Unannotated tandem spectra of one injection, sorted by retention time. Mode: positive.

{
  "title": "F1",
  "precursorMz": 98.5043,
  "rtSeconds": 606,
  "peaks": [[85.9982,4],[86.9956,100],[96.0013,84],[97.0009,6]]
}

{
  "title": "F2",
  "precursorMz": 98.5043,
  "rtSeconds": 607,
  "peaks": [[77.9894,8],[86.9957,100],[90.9392,4],[96.0013,98],[97.0023,7]]
}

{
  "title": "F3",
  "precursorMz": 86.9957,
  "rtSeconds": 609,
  "peaks": [[76.9918,100],[77.9880,75],[86.9941,96]]
}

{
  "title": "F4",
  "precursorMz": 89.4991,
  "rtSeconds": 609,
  "peaks": [[77.9899,5],[86.9957,100]]
}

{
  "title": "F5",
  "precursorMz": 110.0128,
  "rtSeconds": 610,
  "peaks": [[77.9901,11],[85.9975,5],[86.9956,100],[96.0013,70],[99.0049,8],[105.0066,8]]
}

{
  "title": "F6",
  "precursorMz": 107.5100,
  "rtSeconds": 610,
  "peaks": [[85.9977,100],[86.0387,7],[86.9307,8],[86.9960,64],[90.8951,10],[93.0117,37],[94.9711,8],[95.0017,48],[96.0012,57],[97.0014,11],[97.9455,14],[99.0045,18],[99.9422,7],[104.0081,19]]
}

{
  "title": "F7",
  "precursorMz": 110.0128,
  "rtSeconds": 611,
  "peaks": [[77.9898,12],[85.9979,6],[86.9957,100],[95.0033,4],[96.0012,83],[99.0055,9],[105.0070,10]]
}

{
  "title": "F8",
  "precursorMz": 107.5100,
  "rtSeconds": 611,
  "peaks": [[75.0092,19],[76.9939,23],[85.9982,100],[86.9895,11],[88.9258,38],[90.0347,13],[90.9396,17],[93.0120,29],[95.0020,51],[96.0008,35],[97.9456,16],[104.0207,22]]
}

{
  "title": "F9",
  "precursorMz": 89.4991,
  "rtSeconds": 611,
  "peaks": [[77.9908,5],[85.9983,10],[86.9955,100]]
}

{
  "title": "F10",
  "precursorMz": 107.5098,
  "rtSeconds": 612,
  "peaks": [[76.9930,9],[85.9985,88],[86.0216,12],[86.9934,20],[88.9252,10],[88.9436,9],[89.8999,7],[93.0110,28],[95.0032,100],[96.0013,40],[97.9477,11],[98.0059,10],[104.0086,18],[105.0089,14]]
}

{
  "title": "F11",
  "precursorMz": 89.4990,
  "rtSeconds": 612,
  "peaks": [[77.9898,9],[85.9982,7],[86.9957,100]]
}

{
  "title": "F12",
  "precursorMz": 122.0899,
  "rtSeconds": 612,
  "peaks": [[79.0086,4],[90.9390,11],[97.9426,4],[99.9404,29],[105.0617,100],[106.0676,8],[113.9544,15],[116.9683,5],[117.9526,6],[122.0911,21]]
}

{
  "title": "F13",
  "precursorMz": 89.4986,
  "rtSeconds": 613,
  "peaks": [[77.9923,6],[85.9981,5],[86.9956,100]]
}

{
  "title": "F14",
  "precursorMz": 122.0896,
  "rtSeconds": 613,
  "peaks": [[90.9385,19],[99.9392,18],[105.0623,100],[113.9559,18],[122.0897,8]]
}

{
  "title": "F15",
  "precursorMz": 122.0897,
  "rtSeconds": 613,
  "peaks": [[90.9217,5],[99.9392,15],[105.0622,100],[106.0650,14],[106.9564,4],[110.0048,4],[113.9556,13],[116.9214,5],[122.0898,34]]
}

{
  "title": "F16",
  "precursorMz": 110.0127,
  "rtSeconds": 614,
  "peaks": [[77.9900,10],[85.9968,5],[86.9958,100],[96.0016,71],[98.0059,4],[99.0047,4],[105.0079,5]]
}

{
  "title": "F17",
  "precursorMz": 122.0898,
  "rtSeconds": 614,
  "peaks": [[90.9395,17],[99.9403,17],[104.0462,4],[105.0613,100],[106.0632,4],[108.9522,4],[113.9531,11],[122.0879,33]]
}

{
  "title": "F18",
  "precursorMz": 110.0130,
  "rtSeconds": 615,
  "peaks": [[77.9901,7],[85.9991,6],[86.9960,100],[96.0016,67],[99.0055,8],[99.9399,6],[105.0079,6]]
}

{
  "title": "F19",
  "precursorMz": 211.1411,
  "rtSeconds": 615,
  "peaks": [[82.0168,10],[86.0887,17],[98.0528,28],[114.0840,9],[131.9236,12],[131.9705,7],[138.1379,6],[150.0611,7],[154.0688,12],[162.0042,7],[168.9338,6],[183.1452,21],[204.9462,6],[211.1378,100]]
}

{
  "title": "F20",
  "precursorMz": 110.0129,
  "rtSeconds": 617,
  "peaks": [[77.9892,7],[85.9997,5],[86.9962,100],[96.0014,67],[99.0051,8],[105.0070,5]]
}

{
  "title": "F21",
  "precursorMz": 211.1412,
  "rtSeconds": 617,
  "peaks": [[84.9489,9],[86.0889,24],[98.0512,6],[125.0653,7],[125.9753,15],[129.0897,6],[143.9867,6],[154.0666,8],[155.0730,7],[155.1511,6],[160.9208,7],[167.1119,7],[194.9185,7],[211.1395,100]]
}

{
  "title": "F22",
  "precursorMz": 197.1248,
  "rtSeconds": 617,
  "peaks": [[83.9213,6],[113.0634,8],[118.9385,16],[128.9456,12],[131.9684,9],[142.9620,8],[143.9643,9],[149.9586,12],[154.9507,8],[167.9688,7],[169.1325,12],[176.9602,7],[182.0786,7],[197.1236,100]]
}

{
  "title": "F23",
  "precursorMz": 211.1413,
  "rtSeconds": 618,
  "peaks": [[86.0839,13],[87.0937,5],[114.0839,15],[129.9412,8],[154.0673,12],[155.1507,6],[157.0055,5],[170.9365,7],[176.9770,5],[176.9950,6],[182.9891,6],[188.0162,14],[189.0533,6],[211.1422,100]]
}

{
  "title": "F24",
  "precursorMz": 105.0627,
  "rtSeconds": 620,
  "peaks": [[79.0415,15],[103.0469,17],[105.0611,100]]
}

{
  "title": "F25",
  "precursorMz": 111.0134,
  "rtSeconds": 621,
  "peaks": [[77.9910,11],[86.9961,100],[88.9928,6],[90.0017,5],[96.0018,78],[97.0018,14],[99.0069,14],[105.0086,9],[106.0077,12],[107.0056,6]]
}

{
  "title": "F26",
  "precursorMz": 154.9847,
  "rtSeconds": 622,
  "peaks": [[90.9404,15],[100.0045,7],[108.0338,7],[113.9568,100],[115.9587,10],[125.0872,6],[128.0193,6],[131.9676,90],[135.9250,6],[136.9420,7],[142.9973,7],[149.9797,8],[151.9826,6],[154.9810,14]]
}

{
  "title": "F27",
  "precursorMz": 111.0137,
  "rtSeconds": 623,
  "peaks": [[77.9914,8],[86.9604,4],[86.9961,100],[87.0259,4],[87.9985,6],[96.0022,84],[97.0007,18],[98.0004,4],[99.0048,23],[99.9425,6],[105.0078,9],[106.0073,4],[107.0068,5],[108.0089,8]]
}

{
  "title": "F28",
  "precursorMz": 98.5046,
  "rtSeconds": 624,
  "peaks": [[86.9954,100],[88.9445,7],[95.0049,9],[96.0024,32]]
}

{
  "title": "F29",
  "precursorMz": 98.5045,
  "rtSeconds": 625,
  "peaks": [[77.9894,7],[85.9977,6],[86.9961,100],[87.0924,6],[90.9385,4],[96.0026,48],[97.0012,7]]
}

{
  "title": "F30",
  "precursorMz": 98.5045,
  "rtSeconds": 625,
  "peaks": [[85.9961,11],[86.9969,70],[87.9987,9],[96.0022,100]]
}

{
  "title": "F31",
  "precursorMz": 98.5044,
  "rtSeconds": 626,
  "peaks": [[85.9968,16],[86.9948,100],[87.9973,10],[90.9379,9],[95.0055,12],[96.0000,69]]
}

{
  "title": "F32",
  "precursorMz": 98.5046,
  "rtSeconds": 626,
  "peaks": [[85.9994,10],[86.9959,100],[88.9432,4],[95.0057,9],[96.0020,93]]
}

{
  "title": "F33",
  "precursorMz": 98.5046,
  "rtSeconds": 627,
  "peaks": [[77.9885,5],[85.9973,5],[86.1057,4],[86.9956,100],[87.9971,5],[95.0045,14],[96.0023,65]]
}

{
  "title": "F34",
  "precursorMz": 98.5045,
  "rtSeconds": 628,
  "peaks": [[77.9891,10],[85.0655,8],[86.9960,100],[88.0163,5],[96.0013,80]]
}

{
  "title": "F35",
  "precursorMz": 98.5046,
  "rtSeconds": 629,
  "peaks": [[77.9912,11],[79.0101,11],[85.9999,12],[86.9961,100],[88.9550,10],[90.9361,18],[95.0046,12],[96.0018,96]]
}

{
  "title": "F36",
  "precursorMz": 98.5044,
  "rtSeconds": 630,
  "peaks": [[86.9959,100],[87.9944,10],[89.9276,9],[94.9999,16],[96.0014,95],[97.0004,13]]
}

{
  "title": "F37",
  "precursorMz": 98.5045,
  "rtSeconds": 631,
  "peaks": [[86.9957,100],[96.0020,54],[96.9996,15]]
}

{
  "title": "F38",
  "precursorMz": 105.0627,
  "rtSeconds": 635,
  "peaks": [[77.0267,6],[79.0435,11],[103.0469,15],[103.1047,6],[105.0622,100]]
}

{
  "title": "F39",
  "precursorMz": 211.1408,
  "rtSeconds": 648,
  "peaks": [[86.0857,16],[98.0494,4],[114.0842,9],[130.9265,3],[154.0687,11],[169.1280,3],[183.1498,6],[189.0135,4],[201.8623,3],[211.1414,100]]
}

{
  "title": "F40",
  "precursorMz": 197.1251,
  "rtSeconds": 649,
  "peaks": [[74.9236,9],[76.9977,4],[98.0540,11],[100.0648,10],[118.9355,4],[125.0613,6],[125.1102,4],[154.0688,9],[155.0671,10],[158.0051,8],[169.1251,10],[174.9752,8],[179.0967,7],[197.1254,100]]
}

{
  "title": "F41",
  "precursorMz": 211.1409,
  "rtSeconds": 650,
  "peaks": [[84.9522,8],[86.0905,19],[98.0517,21],[114.0829,15],[124.0636,10],[135.9384,8],[138.1225,8],[151.0400,8],[155.1481,18],[184.1524,9],[186.9225,9],[189.0139,9],[200.8819,9],[211.1393,100]]
}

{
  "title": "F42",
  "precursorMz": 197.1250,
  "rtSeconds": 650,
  "peaks": [[86.0869,5],[98.0517,10],[110.0548,5],[124.1071,16],[126.9620,6],[135.9424,6],[140.9445,4],[141.1369,4],[154.1472,4],[169.1290,15],[174.9735,6],[185.9795,4],[186.1136,7],[197.1260,100]]
}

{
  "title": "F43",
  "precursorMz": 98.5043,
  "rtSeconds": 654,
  "peaks": [[86.9957,85],[96.0012,100],[97.0021,8]]
}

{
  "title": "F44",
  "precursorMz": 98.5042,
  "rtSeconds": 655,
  "peaks": [[77.9877,16],[82.9642,20],[83.0945,8],[86.9971,100],[96.0057,48]]
}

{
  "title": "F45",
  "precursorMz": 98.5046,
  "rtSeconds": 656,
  "peaks": [[77.9898,14],[82.9866,10],[86.9961,68],[96.0010,100]]
}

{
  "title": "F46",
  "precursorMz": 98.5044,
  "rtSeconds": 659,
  "peaks": [[77.9902,8],[80.0978,7],[82.9876,11],[85.9987,22],[86.9955,40],[95.0034,9],[96.0016,100]]
}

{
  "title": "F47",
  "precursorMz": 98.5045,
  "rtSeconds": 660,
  "peaks": [[85.9960,14],[86.9952,85],[90.9374,8],[95.0025,9],[96.0028,100],[96.0935,6]]
}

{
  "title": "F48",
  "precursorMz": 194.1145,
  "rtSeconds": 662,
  "peaks": [[107.0388,10],[118.9331,6],[130.9948,6],[135.0408,42],[136.0425,7],[143.9692,7],[152.9292,7],[160.0091,7],[164.9766,4],[170.9324,5],[173.0241,9],[183.0636,10],[183.9083,8],[194.1162,100]]
}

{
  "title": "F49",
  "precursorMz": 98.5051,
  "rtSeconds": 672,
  "peaks": [[82.9883,13],[86.9947,46],[96.0028,100],[97.0010,12]]
}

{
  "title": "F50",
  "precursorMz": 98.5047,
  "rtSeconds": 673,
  "peaks": [[86.9957,77],[89.5264,15],[96.0017,100],[96.5089,14],[98.5049,77]]
}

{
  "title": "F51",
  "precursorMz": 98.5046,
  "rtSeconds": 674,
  "peaks": [[86.9969,79],[89.0918,18],[96.0021,100]]
}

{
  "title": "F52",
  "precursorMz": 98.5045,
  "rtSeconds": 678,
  "peaks": [[77.9880,8],[85.9981,9],[86.9950,50],[95.0013,8],[95.0237,11],[96.0014,100],[96.9970,9]]
}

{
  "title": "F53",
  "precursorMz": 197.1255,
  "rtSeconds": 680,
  "peaks": [[85.0202,7],[86.0895,9],[94.0549,6],[113.0520,6],[117.9378,5],[162.0568,7],[169.1306,20],[197.1254,100]]
}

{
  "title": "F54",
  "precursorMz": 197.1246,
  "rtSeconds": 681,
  "peaks": [[76.9179,3],[124.1066,11],[128.9393,4],[131.9592,5],[133.1010,5],[133.9627,3],[137.0666,8],[141.1353,5],[142.9584,3],[154.0740,5],[169.1264,12],[172.9726,3],[174.0020,5],[197.1226,100]]
}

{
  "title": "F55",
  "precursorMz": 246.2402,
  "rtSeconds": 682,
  "peaks": [[88.0648,3],[98.0515,3],[102.0853,3],[120.0755,5],[121.0047,2],[171.0987,5],[179.9700,4],[189.0054,3],[202.2128,3],[211.1190,3],[217.1288,3],[228.2335,9],[236.8736,3],[246.2412,100]]
}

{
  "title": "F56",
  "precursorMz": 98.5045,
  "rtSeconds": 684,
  "peaks": [[77.9904,10],[81.9911,9],[86.0031,18],[86.9957,100],[88.0149,5],[95.9863,12],[96.0019,45]]
}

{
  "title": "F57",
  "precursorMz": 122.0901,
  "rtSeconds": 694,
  "peaks": [[79.0438,4],[105.0626,100],[106.0661,10],[122.0892,43]]
}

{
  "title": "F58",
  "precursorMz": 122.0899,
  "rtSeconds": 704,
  "peaks": [[79.0463,15],[97.9903,6],[105.0623,100],[106.0682,8],[122.0909,30]]
}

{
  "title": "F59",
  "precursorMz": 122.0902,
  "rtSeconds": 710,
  "peaks": [[103.0464,13],[105.0623,100],[106.0677,5],[122.0895,33]]
}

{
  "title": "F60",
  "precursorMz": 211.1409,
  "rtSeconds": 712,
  "peaks": [[86.0877,13],[127.0786,10],[138.1206,5],[153.0619,4],[154.0668,6],[154.1124,4],[183.1411,7],[211.1399,100]]
}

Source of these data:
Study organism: Homo sapiens
Instrument: maXis
Preparation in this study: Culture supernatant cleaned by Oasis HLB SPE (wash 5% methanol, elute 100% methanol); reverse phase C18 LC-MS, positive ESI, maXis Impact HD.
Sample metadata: extract: SPE, 100% methanol elution; method: C18 reverse phase, positive ESI, maXis Impact HD; strain: Escherichia coli 83972 (Serotype ON:KN); setting: aerobic; medium: tryptic soy broth; material: culture supernatant
Title: HMP cultures full set
Tags: bacteria, cultures, gut
